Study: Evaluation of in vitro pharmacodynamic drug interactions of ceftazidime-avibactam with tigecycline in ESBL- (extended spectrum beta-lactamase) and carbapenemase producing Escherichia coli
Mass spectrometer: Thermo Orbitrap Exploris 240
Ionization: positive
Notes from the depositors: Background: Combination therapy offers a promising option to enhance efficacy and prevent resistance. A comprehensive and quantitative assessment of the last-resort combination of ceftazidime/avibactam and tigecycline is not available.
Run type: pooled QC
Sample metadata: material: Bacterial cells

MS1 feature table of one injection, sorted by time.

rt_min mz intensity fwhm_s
9.06 575.302 1.4e6 6
9.06 87.044 1.3e6 11
9.06 442.229 7.6e5 8
9.06 673.423 5.6e5 10
9.08 122.063 4.5e6 8
9.08 337.148 2.5e6 15
9.08 336.191 1.7e6 7
9.08 386.192 1.2e6 8
9.08 122.090 1.1e6 12
9.08 622.328 8.8e5 7
9.08 122.092 8.0e5 12
9.08 122.104 7.5e5 7
9.08 342.202 5.3e5 6
9.10 244.129 1.9e6 7
9.10 308.124 1.7e6 11
9.10 531.276 1.4e6 6
9.10 421.255 1.3e6 7
9.10 122.117 9.5e5 8
9.10 596.303 8.1e5 9
9.10 218.115 6.8e5 10
9.10 83.060 5.5e5 7
9.10 381.174 5.2e5 12
9.11 122.085 5.4e6 5
9.11 384.174 1.6e6 6
9.11 505.232 9.4e5 16
9.11 193.131 6.9e5 5
9.11 495.217 6.4e5 9
9.11 249.125 6.3e5 7
9.11 578.303 6.0e5 6
9.11 199.108 5.8e5 6
9.13 122.100 2.1e6 6
9.13 332.331 1.3e6 111
9.13 124.079 1.2e6 8
9.13 556.271 7.4e5 10
9.13 228.419 5.9e5 10
9.14 414.198 1.7e6 8
9.14 473.235 1.2e6 6
9.14 304.300 9.9e5 148
9.14 148.077 8.0e5 30
9.14 184.071 6.6e5 9
9.14 409.171 5.6e5 9
9.14 369.232 5.5e5 13
9.16 301.150 2.0e6 9
9.16 122.099 1.6e6 5
9.16 283.140 1.4e6 10
9.16 359.192 1.3e6 12
9.16 131.118 6.1e5 154
9.16 75.063 5.3e5 9
9.17 70.065 5.6e6 8
9.17 72.081 4.3e6 8
9.17 424.207 2.3e6 6
9.17 189.087 5.9e5 9
9.19 368.229 1.9e6 13
9.19 217.129 1.9e6 11
9.19 134.081 1.9e6 9
9.19 98.060 6.8e5 7
9.20 521.281 3.5e6 5
9.20 287.103 1.0e6 14
9.20 148.060 9.0e5 6
9.20 243.134 8.1e5 14
9.20 262.141 7.6e5 5
9.20 306.166 7.3e5 10
9.20 543.263 6.9e5 5
9.20 428.214 6.0e5 11
9.20 581.256 5.4e5 10
9.22 102.055 6.0e6 11
9.22 86.060 1.3e6 16
9.22 176.103 1.2e6 14
9.22 167.089 7.0e5 238
9.22 367.159 6.2e5 15
9.23 475.239 3.0e6 12
9.23 322.143 2.6e6 11
9.23 237.090 7.5e5 9
9.23 159.076 6.3e5 10
9.25 283.128 4.7e6 9
9.25 349.150 7.8e5 8
9.26 150.058 4.0e6 13
9.26 357.177 4.0e6 11
9.26 589.366 2.6e6 11
9.26 334.139 1.7e6 7
9.26 474.255 5.2e5 12
9.28 318.166 1.6e6 15
9.28 345.188 9.4e5 7
9.28 271.151 7.6e5 6
9.28 455.225 6.4e5 10
9.30 502.334 4.7e6 10
9.30 239.102 2.1e6 6
9.31 182.092 3.7e6 5
9.31 403.176 2.7e6 6
9.31 487.251 1.0e6 11
9.33 386.192 1.5e6 9
9.33 398.239 8.4e5 18
9.33 463.185 6.0e5 10
9.33 287.117 5.9e5 11
9.34 460.313 1.0e6 14
9.34 383.203 9.9e5 11
9.34 146.081 8.4e5 16
9.36 332.181 2.0e6 6
9.36 581.295 8.8e5 6
9.37 388.151 2.2e6 10
9.37 444.318 1.5e6 9
9.37 724.373 9.8e5 9
9.39 247.129 4.9e6 6
9.39 182.092 4.6e6 7
9.39 199.108 1.9e6 9
9.40 482.235 6.0e5 7
9.42 249.098 1.7e6 9
9.42 685.351 6.4e5 10
9.42 198.124 5.6e5 14
9.42 474.187 5.3e5 6
9.43 72.081 4.5e6 19
9.43 150.058 3.5e6 5
9.43 265.129 2.3e6 10
9.43 386.203 1.6e6 10
9.43 303.145 1.1e6 12
9.43 149.027 9.2e5 15
9.43 289.090 7.3e5 10
9.43 408.185 6.2e5 7
9.43 188.035 6.0e5 8
9.45 287.148 9.3e5 7
9.45 75.026 5.5e5 16
9.46 393.249 3.1e6 10
9.46 456.318 7.5e5 17
9.48 174.095 4.2e6 9
9.48 102.055 2.0e6 29
9.48 467.261 1.3e6 7
9.50 279.145 4.5e6 11
9.50 304.150 1.3e6 17
9.50 133.032 1.1e6 113
9.50 487.239 8.0e5 11
9.50 325.150 6.7e5 15
9.50 476.282 6.0e5 9
9.51 345.177 2.6e6 7
9.51 431.213 1.5e6 15
9.51 811.393 5.7e5 10
9.53 269.111 7.6e5 6
9.53 222.076 6.6e5 7
9.54 86.096 6.6e6 6
9.54 440.225 1.7e6 7
9.54 183.113 1.4e6 6
9.56 118.086 6.0e6 26
9.56 261.090 5.3e6 6
9.56 74.060 2.3e6 28
9.56 475.239 1.7e6 12
9.56 368.193 9.7e5 7
9.56 375.169 7.0e5 6
9.57 554.303 1.1e6 11
9.57 642.308 8.9e5 9
9.57 365.105 5.6e5 6
9.59 72.081 4.5e6 4
9.59 465.201 3.5e6 9
9.59 449.214 3.0e6 6
9.59 558.287 2.5e6 9
9.59 373.256 2.3e6 10
9.59 302.182 1.7e6 10
9.59 487.203 8.0e5 7
9.59 315.177 7.8e5 7
9.60 244.129 4.3e6 10
9.60 150.058 3.9e6 6
9.60 189.123 2.0e6 37
9.60 180.086 1.7e6 6
9.60 459.245 8.3e5 8
9.60 315.068 6.5e5 7
9.62 362.192 1.3e6 9
9.62 506.297 1.1e6 18
9.62 495.256 8.8e5 11
9.62 652.293 7.2e5 8
9.63 72.081 4.9e6 6
9.63 736.361 2.7e6 16
9.63 543.277 8.5e5 12
9.63 303.130 7.6e5 10
9.63 721.314 7.0e5 11
9.63 354.078 6.0e5 7
9.63 253.093 5.6e5 9
9.63 387.187 5.2e5 9
9.65 265.085 1.2e6 8
9.65 442.241 5.2e5 9
9.66 118.086 4.7e6 6
9.68 488.235 1.2e6 7
9.68 301.083 9.8e5 12
9.68 289.150 7.3e5 14
9.68 148.060 7.0e5 10
9.68 104.053 5.7e5 58
9.70 90.055 4.4e6 8
9.70 239.102 2.2e6 7
9.70 656.324 1.0e6 9
9.70 536.237 5.5e5 5
9.71 72.081 5.5e6 39
9.71 416.214 1.2e6 9
9.71 416.286 5.3e5 11
9.73 355.197 2.1e6 12
9.73 244.165 1.8e6 15
9.73 501.314 9.6e5 10
9.73 227.139 6.4e5 17
9.74 318.166 3.0e6 16
9.74 575.303 8.4e5 6
9.74 704.393 6.1e5 8
9.74 526.261 5.3e5 7
9.76 553.801 1.8e6 24
9.76 340.187 1.6e6 7
